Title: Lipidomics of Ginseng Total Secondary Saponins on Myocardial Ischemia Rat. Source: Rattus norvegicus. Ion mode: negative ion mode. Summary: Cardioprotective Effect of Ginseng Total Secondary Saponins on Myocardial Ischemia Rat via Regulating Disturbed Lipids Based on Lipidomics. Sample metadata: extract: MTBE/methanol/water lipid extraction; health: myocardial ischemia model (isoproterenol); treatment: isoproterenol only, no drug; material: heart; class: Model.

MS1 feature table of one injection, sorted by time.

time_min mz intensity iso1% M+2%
16.28 828.554 9.1e3 - -
16.28 805.410 6.1e3 39 -
16.28 939.643 4.4e3 - -
16.30 941.640 1.6e3 - -
16.32 966.662 2.4e3 67 -
16.32 875.598 1.9e3 - -
16.34 805.580 1.4e3 - -
16.41 922.581 2.1e3 - -
16.48 858.527 1.6e3 - -
16.54 885.468 1.4e3 - -
16.56 864.488 2.1e3 - -
16.68 829.558 5.1e3 - -
16.70 677.497 2.0e3 - -
16.72 855.582 2.3e3 - -
16.76 803.564 1.1e3 - -
16.79 939.643 4.9e3 - -
16.79 828.570 2.8e3 - -
16.81 762.515 2.0e3 - -
16.88 885.550 1.3e3 - -
16.90 736.481 3.8e3 - -
16.90 791.490 3.7e3 - -
16.90 940.647 2.5e3 - -
16.92 854.580 8.8e3 - -
16.92 837.481 1.3e3 - -
16.94 742.499 2.4e3 - -
16.94 905.581 1.9e3 - -
16.94 413.279 1.3e3 - -
16.96 805.410 5.5e3 - -
16.98 864.488 1.3e3 - -
17.01 885.467 1.3e3 - -
17.30 849.565 1.3e3 - -
17.45 806.414 2.8e3 - -
17.45 792.495 1.6e3 - -
17.49 875.596 1.1e3 - -
17.52 762.516 1.2e3 - -
17.54 716.474 5.0e3 - -
17.54 940.647 2.6e3 - -
17.58 914.857 2.6e3 - -
17.59 413.279 1.4e3 - -
17.61 725.510 2.0e3 - -
17.69 742.538 1.3e3 - -
17.70 966.663 3.0e3 - -
17.72 677.498 2.2e3 - -
17.74 849.565 1.8e3 - -
17.81 837.480 1.0e3 - -
17.96 830.592 1.9e3 - -
18.01 836.567 1.5e3 - -
18.09 918.496 3.1e3 - -
18.09 762.514 1.6e3 - -
18.14 919.499 1.3e3 - -
18.27 418.294 1.1e3 - -
18.49 762.514 1.6e3 - -
18.71 905.578 2.0e3 - -
18.82 725.510 2.1e3 - -
18.91 677.497 1.9e3 - -
19.18 905.577 1.3e3 - -
19.20 863.486 2.4e3 - -
19.25 715.482 2.2e3 - -
19.42 418.293 1.1e3 - -
19.51 762.513 2.0e3 - -
19.51 792.494 1.4e3 - -
19.51 967.665 9.6e2 - -
19.60 600.391 1.3e3 - -
19.69 742.500 2.1e3 - -
19.71 905.579 2.0e3 - -
19.74 849.566 1.9e3 - -
19.76 855.584 2.0e3 - -
19.76 828.570 2.0e3 - -
19.87 725.510 2.1e3 - -
19.98 863.485 1.2e3 - -
20.04 742.500 1.9e3 - -
20.05 418.294 1.3e3 - -
20.07 677.498 1.7e3 - -
20.07 967.667 7.7e2 - -
20.13 919.498 2.0e3 - -
20.18 742.499 1.9e3 - -
20.20 905.577 1.6e3 - -
20.31 413.279 1.4e3 - -
20.40 600.391 1.6e3 - -
20.44 742.499 1.5e3 - -
20.51 836.564 8.1e2 - -
20.55 905.579 1.8e3 - -
20.56 413.279 9.2e2 - -
20.60 918.495 3.3e3 - -
20.60 940.647 2.6e3 - -
20.67 742.500 2.0e3 - -
20.86 418.294 1.3e3 - -
20.91 836.567 1.2e3 - -
20.93 725.510 1.9e3 - -
20.95 849.564 1.8e3 - -
21.07 855.583 2.5e3 - -
21.35 742.500 1.4e3 - -
21.40 905.579 1.6e3 - -
21.51 600.391 1.8e3 - -
21.53 742.500 2.1e3 - -
21.57 677.498 2.0e3 - -
21.64 941.639 1.7e3 - -
21.66 418.293 1.5e3 - -
21.84 725.510 2.1e3 - -
21.91 791.491 3.1e3 - -
21.95 742.500 2.5e3 - -
22.02 413.279 1.2e3 - -
22.15 836.567 1.3e3 - -
22.24 855.583 2.2e3 - -
22.24 725.510 1.8e3 - -
22.42 905.579 1.5e3 - -
22.48 951.680 1.5e3 - -
22.61 677.498 2.1e3 - -
22.62 918.496 2.9e3 - -
22.62 951.679 1.4e3 - -
22.64 806.414 2.3e3 - -
22.70 849.565 1.5e3 - -
22.70 418.293 1.3e3 - -
22.75 742.500 1.4e3 - -
22.90 836.566 1.7e3 - -
22.95 849.566 1.7e3 - -
22.99 905.581 1.2e3 - -
23.17 677.497 1.7e3 - -
23.50 725.509 2.2e3 - -
23.50 600.390 9.4e2 - -
23.55 905.580 1.4e3 - -
23.74 600.391 1.4e3 - -
23.74 418.293 1.0e3 - -
